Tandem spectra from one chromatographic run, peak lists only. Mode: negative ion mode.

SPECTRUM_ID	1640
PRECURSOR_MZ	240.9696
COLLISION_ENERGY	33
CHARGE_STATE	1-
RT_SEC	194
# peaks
59.0138:100
61.9883:13
196.9797:5
197.1547:1
202.0788:9
203.0866:4
240.9696:30

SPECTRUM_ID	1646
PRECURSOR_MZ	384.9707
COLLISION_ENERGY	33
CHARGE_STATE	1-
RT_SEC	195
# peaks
59.0140:10
61.9882:19
136.0080:4
163.0183:3
168.9894:32
201.0244:4
202.0788:100
203.0865:46
219.9768:3
220.9191:4

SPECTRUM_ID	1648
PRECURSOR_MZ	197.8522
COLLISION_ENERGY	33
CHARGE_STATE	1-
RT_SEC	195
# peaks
61.9883:100
197.8520:32

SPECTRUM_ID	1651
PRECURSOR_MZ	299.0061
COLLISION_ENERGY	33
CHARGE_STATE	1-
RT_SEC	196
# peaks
59.0139:44
80.9652:1
132.9823:1
136.0074:4
161.8681:2
163.0183:3
174.9925:16
202.0788:24
203.0865:11
216.9805:2
217.0031:100
271.9498:1
299.0061:2

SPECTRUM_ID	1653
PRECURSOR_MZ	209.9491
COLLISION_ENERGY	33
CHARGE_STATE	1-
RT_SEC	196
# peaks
61.9883:100
202.0788:8
203.0869:4
209.9491:91

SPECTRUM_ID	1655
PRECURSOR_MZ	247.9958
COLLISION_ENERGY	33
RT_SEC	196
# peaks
61.9884:22
79.9572:2
80.9652:18
110.9815:2
136.0074:96
163.0183:100
201.9003:1
202.0788:9
203.0862:4
220.9852:8
247.9958:29

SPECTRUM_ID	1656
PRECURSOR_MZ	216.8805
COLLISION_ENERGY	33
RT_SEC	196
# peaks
59.0139:100
61.9884:5
80.9169:1
132.9822:3
170.8877:2
172.9350:1
174.9926:31
202.0788:7
203.0864:4
216.8820:2

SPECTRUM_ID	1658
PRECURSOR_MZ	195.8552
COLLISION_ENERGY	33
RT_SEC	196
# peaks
61.9884:100
195.8553:32

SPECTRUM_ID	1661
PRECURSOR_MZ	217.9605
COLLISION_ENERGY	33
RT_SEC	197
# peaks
59.0138:82
60.0172:34
61.9884:36
78.9195:1
80.9169:4
113.9497:1
114.9574:26
125.8924:47
132.9811:2
136.0068:4
158.9473:24
171.8853:100
171.9130:2
173.9704:6
174.9921:10
175.9959:19
201.0729:1
202.0788:49
203.0865:23
217.9621:32

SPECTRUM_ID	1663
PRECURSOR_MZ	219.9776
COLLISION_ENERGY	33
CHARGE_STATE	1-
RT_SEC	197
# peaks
59.0138:6
61.9884:100
116.9527:4
127.8894:6
160.9426:4
173.8823:13
202.0788:19
203.0861:10
219.9778:24

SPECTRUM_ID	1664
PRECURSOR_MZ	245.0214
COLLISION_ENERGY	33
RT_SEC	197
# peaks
59.0138:47
61.9884:19
79.9572:3
80.9652:13
106.9185:19
136.0074:76
152.9113:14
163.0183:100
198.9043:49
200.9755:2
202.0788:20
203.0864:10
245.0201:3

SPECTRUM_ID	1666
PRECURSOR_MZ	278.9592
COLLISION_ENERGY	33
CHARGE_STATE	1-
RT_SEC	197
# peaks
57.9482:2
79.9574:8
80.9652:42
99.9339:3
110.9147:2
136.0073:100
163.0189:2
163.8956:6
176.9016:4
194.9117:3
201.0649:2
202.0788:67
203.0863:35
218.9375:4
219.9456:7
236.9222:10
258.9782:3
278.9589:59

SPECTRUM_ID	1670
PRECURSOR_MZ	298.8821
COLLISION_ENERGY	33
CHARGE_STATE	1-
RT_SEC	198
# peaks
59.0139:47
79.9578:3
80.9652:21
136.0074:100
138.0034:5
159.8707:2
161.8675:70
163.0184:70
165.0145:2
174.9926:15
201.0707:3
202.0543:2
202.0788:57
203.0866:30
217.0032:100
260.9092:4
262.9046:9
271.8718:6
271.9507:6
298.8824:39

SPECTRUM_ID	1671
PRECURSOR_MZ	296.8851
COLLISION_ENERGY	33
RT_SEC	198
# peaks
61.9885:3
79.9573:2
80.9652:22
136.0073:100
159.8704:71
159.9485:4
163.0182:68
201.0722:4
202.0788:65
203.0868:33
236.9415:6
260.9083:14
260.9863:4
269.8741:6
269.9521:20
296.8850:38

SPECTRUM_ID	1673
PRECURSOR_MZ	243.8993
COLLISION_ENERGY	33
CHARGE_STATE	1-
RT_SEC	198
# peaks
59.0138:7
60.0172:1
61.9884:100
119.9240:2
151.9138:2
197.9065:23
202.0788:14
203.0865:8
243.8994:65

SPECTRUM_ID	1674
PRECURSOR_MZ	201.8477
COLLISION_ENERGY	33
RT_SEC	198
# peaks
59.0138:27
60.0171:2
61.9883:100
116.9285:2
142.9297:12
157.9173:5
157.9525:6
158.0371:1
201.8477:33

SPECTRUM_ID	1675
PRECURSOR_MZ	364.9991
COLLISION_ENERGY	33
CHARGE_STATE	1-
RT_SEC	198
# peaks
59.0140:4
61.9884:4
79.9576:2
80.9652:13
136.0074:82
163.0183:100
163.0770:2
201.0265:5
202.0788:45
202.1029:2
203.0867:24
222.9536:2
283.0295:1
283.2671:1
365.0003:11

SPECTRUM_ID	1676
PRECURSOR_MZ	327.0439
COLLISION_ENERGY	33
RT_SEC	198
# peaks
59.0139:7
61.9884:44
78.8772:3
80.9653:11
136.0074:58
140.9869:7
163.0184:76
189.9422:16
200.8984:3
201.0705:3
202.0546:3
202.0788:100
203.0864:53
244.9673:7
245.0222:9
263.9603:5
286.0788:3
299.9459:41

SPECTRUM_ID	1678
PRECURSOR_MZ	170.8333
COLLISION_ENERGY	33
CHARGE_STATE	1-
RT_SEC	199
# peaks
143.0616:1
144.0459:1
170.8332:100

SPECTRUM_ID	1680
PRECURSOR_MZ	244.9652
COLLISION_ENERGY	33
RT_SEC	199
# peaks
59.0138:71
61.9884:26
79.9577:3
80.9652:15
106.9185:33
136.0074:74
152.9113:24
163.0183:100
171.9170:1
198.9042:79
200.9760:5
202.0541:1
202.0788:34
203.0863:17
244.9649:23

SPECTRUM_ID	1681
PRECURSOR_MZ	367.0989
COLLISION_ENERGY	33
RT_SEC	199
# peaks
61.9883:100
101.1292:1
136.0078:4
163.0184:4
165.0136:2
171.9286:1
201.0718:2
202.0788:42
202.1151:1
203.0869:18
367.0980:4

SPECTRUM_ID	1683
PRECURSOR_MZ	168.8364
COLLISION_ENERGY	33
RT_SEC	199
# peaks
126.9035:1
168.8361:100

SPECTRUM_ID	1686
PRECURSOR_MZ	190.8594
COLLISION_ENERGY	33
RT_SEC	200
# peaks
59.0140:3
61.9884:12
131.8662:3
131.9728:5
144.8664:100
175.9630:2
190.8591:29

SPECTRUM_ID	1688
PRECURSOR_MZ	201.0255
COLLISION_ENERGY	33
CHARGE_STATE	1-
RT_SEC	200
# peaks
59.0138:100
61.9884:14
141.9317:3
157.0358:4
159.0148:5
201.0255:63

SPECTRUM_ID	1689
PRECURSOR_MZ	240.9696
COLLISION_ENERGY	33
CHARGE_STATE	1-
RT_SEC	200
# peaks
59.0138:100
61.9883:14
196.9794:5
197.1543:1
202.0788:13
203.0864:6
240.9695:29

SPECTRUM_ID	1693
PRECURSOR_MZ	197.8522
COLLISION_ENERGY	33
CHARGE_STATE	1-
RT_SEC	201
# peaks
61.9883:100
197.8520:32

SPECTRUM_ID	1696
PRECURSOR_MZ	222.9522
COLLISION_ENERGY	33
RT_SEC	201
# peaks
59.0138:20
61.9884:100
74.9908:1
85.0044:3
126.9366:1
136.0076:4
141.0171:10
163.0182:3
176.8775:1
178.9273:1
180.9415:5
192.9558:2
201.0695:1
202.0788:30
203.0862:14
222.9521:37

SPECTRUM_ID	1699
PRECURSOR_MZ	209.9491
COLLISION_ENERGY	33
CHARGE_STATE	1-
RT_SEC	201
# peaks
61.9883:100
84.9905:2
202.0788:12
203.0865:5
209.9491:89

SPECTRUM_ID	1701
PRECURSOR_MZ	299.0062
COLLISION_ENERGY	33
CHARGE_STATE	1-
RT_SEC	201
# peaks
59.0139:44
174.9923:14
201.0708:1
202.0788:30
203.0868:17
216.9809:2
217.0032:100
299.0067:2

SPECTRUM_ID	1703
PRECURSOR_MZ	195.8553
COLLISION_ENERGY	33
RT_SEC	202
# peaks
61.9884:100
153.9224:1
195.8553:32

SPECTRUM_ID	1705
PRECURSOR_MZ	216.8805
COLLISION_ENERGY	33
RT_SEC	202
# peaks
59.0138:100
61.9883:9
80.9168:1
132.9815:2
170.8875:4
174.9924:30
202.0788:7
203.0864:3
216.8805:5

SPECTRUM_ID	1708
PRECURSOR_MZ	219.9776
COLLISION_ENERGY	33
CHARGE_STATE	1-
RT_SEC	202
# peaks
59.0139:4
61.9884:100
116.9527:3
127.8894:3
160.9426:2
173.8824:5
202.0788:10
203.0868:6
219.9782:24

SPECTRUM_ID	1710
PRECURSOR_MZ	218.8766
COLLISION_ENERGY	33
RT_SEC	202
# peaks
57.9758:2
59.0139:82
61.0182:6
61.9884:100
78.9190:4
80.9169:12
85.0045:6
115.9554:24
118.0319:1
126.8907:4
159.9451:23
172.8837:46
174.9326:10
174.9684:27
176.9013:2
176.9965:2
194.9123:2
201.0710:2
202.0542:3
202.0788:47
203.0863:22
218.8770:56

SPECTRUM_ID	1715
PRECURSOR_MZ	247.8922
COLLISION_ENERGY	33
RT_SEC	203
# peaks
61.9884:100
63.9924:3
78.9489:2
80.9651:4
136.0076:9
163.0183:11
165.8158:2
187.8736:3
201.8998:23
202.0788:56
203.0868:29
247.8927:69

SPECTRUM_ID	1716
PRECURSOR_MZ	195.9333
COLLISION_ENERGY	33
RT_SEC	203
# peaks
61.9884:100
153.9233:2
195.9330:7

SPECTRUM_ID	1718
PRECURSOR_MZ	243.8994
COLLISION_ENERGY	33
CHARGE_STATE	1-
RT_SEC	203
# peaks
59.0139:3
61.9884:100
119.9239:2
151.9134:2
197.9064:26
202.0788:6
203.0866:3
243.8993:75

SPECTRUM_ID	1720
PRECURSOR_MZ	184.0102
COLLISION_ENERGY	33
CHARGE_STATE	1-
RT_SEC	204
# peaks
61.9883:14
88.0675:6
140.0206:6
184.0103:100

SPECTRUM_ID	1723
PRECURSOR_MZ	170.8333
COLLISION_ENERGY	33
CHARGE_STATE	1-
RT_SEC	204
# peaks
61.9883:1
143.0616:1
144.0455:1
170.8330:100

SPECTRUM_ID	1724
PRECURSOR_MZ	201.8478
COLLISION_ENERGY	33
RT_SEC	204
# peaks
59.0138:39
60.0170:4
61.9883:100
63.9926:1
112.0403:1
116.9285:6
119.9465:1
142.9295:11
157.9171:5
157.9527:4
158.0368:3
160.0167:1
201.8477:37

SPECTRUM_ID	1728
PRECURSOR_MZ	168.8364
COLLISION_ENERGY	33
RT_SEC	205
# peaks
126.9034:1
168.8362:100

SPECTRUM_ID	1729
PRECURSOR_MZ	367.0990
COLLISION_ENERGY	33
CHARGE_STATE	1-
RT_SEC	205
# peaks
61.9884:100
202.0788:11
203.0865:6
367.0982:5

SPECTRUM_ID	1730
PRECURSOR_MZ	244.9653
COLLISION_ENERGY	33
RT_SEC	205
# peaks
59.0138:100
61.9884:48
62.9854:5
106.9184:29
140.9634:2
152.9117:19
184.1729:2
198.9043:72
199.9020:2
200.9759:6
201.0707:3
202.0542:2
202.0788:58
202.1032:2
203.0866:30
244.9650:28

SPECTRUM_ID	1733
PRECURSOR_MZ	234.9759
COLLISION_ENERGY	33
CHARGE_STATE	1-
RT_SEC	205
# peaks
59.0138:100
87.9827:2
130.9647:1
131.9725:4
174.9539:1
175.9624:5
190.9859:4
202.0788:9
203.0861:5
207.9524:1
234.9757:31

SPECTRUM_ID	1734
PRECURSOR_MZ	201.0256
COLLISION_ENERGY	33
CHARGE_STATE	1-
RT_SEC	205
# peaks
59.0138:100
61.9884:14
141.9321:2
157.0356:5
159.0155:3
201.0254:57

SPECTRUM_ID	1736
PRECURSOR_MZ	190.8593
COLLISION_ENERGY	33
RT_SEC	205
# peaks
61.9884:11
79.8906:2
131.9724:2
144.8664:100
175.9626:2
190.8593:25

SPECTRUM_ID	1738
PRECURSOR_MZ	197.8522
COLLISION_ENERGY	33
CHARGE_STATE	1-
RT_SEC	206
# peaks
61.9884:100
197.8522:32

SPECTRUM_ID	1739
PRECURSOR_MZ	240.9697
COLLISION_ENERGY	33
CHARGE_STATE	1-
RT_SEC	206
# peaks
59.0138:100
61.9883:17
196.9797:5
197.1551:2
202.0788:21
203.0864:11
225.0254:1
240.9695:27

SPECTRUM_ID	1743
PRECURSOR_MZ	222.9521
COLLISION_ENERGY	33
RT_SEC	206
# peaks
59.0139:19
61.9884:100
63.0721:1
74.9908:1
85.0043:6
94.9061:1
141.0172:12
176.8791:2
180.0322:2
180.9423:6
192.9553:2
201.0708:2
202.0788:40
202.1030:2
203.0864:19
222.9519:41

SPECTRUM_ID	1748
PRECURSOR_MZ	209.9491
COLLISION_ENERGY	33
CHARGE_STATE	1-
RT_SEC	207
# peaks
61.9883:100
202.0788:11
203.0868:5
209.9490:84

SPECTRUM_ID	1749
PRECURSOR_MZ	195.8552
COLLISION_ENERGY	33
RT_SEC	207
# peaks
61.9883:100
153.9228:1
195.8552:30

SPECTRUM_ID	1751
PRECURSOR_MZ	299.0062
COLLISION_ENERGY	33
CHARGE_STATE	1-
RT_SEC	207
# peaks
59.0138:47
61.9886:1
132.9817:1
174.9925:15
201.0698:2
202.0788:44
203.0865:22
216.9642:2
217.0030:100
299.0069:2

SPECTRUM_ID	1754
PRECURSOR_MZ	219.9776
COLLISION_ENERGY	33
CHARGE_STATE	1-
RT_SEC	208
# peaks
59.0138:4
61.9883:100
116.9523:3
127.8890:3
160.9419:3
173.8824:6
202.0788:18
203.0863:9
219.9781:26

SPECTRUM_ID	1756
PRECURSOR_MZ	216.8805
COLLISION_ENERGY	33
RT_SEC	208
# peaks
59.0138:100
61.9884:13
78.9189:1
80.9169:2
132.9819:3
170.8876:5
174.9925:30
202.0788:7
203.0874:4
216.8809:7

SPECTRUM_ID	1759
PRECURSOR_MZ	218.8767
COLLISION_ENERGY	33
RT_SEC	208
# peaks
59.0139:55
61.0181:5
61.9884:100
78.9189:7
80.9169:18
85.0042:9
115.9550:15
116.9302:2
126.8913:4
159.9449:20
161.0102:2
172.8837:43
174.9321:5
174.9679:20
176.9966:3
201.0698:2
202.0788:55
203.0867:25
218.8767:55

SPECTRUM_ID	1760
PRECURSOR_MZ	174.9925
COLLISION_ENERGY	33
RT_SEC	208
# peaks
59.0137:100
87.9837:16
115.9556:19
132.9820:42
174.9921:48

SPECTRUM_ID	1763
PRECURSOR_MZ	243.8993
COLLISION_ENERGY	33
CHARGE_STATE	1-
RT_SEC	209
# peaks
59.0139:3
61.9884:100
119.9238:2
151.9140:2
197.9065:24
202.0788:8
203.0868:5
243.8994:75

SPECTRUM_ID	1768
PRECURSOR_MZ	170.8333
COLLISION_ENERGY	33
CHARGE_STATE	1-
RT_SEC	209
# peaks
144.0449:1
170.8332:100

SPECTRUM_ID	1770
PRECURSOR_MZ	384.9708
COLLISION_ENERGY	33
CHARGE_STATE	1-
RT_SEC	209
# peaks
59.0139:3
61.9885:7
71.9723:3
168.9893:26
169.0055:3
201.0701:4
202.0543:3
202.0788:100
203.0864:55
219.9794:3
220.9976:3

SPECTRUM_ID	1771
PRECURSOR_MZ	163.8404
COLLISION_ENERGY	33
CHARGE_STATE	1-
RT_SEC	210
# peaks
119.9515:5
132.1171:3
163.8404:100

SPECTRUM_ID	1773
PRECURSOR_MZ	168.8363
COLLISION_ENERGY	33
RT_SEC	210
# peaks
168.7983:1
168.8362:100
168.8948:1
168.9893:2

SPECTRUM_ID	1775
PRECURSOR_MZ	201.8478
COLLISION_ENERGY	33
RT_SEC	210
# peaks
59.0138:29
60.0172:3
61.9883:100
63.9925:2
116.9285:3
142.9296:4
143.9915:2
157.9534:2
158.0369:2
160.0154:1
201.8477:32

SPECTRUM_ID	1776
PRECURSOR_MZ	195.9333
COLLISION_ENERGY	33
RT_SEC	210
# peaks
61.9883:100
153.9224:1
195.9325:4

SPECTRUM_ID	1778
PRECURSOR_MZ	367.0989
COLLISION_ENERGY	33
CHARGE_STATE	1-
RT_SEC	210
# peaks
61.9884:100
202.0788:5
203.0866:2
367.0988:6

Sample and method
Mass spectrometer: Thermo Orbitrap Exploris 120
Run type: pooled QC
Sample: material: Colon; chromatography: HILIC; ACQUITY UPLC BEH Amide (150 x 2.1 mm, 1.7 μm)
Data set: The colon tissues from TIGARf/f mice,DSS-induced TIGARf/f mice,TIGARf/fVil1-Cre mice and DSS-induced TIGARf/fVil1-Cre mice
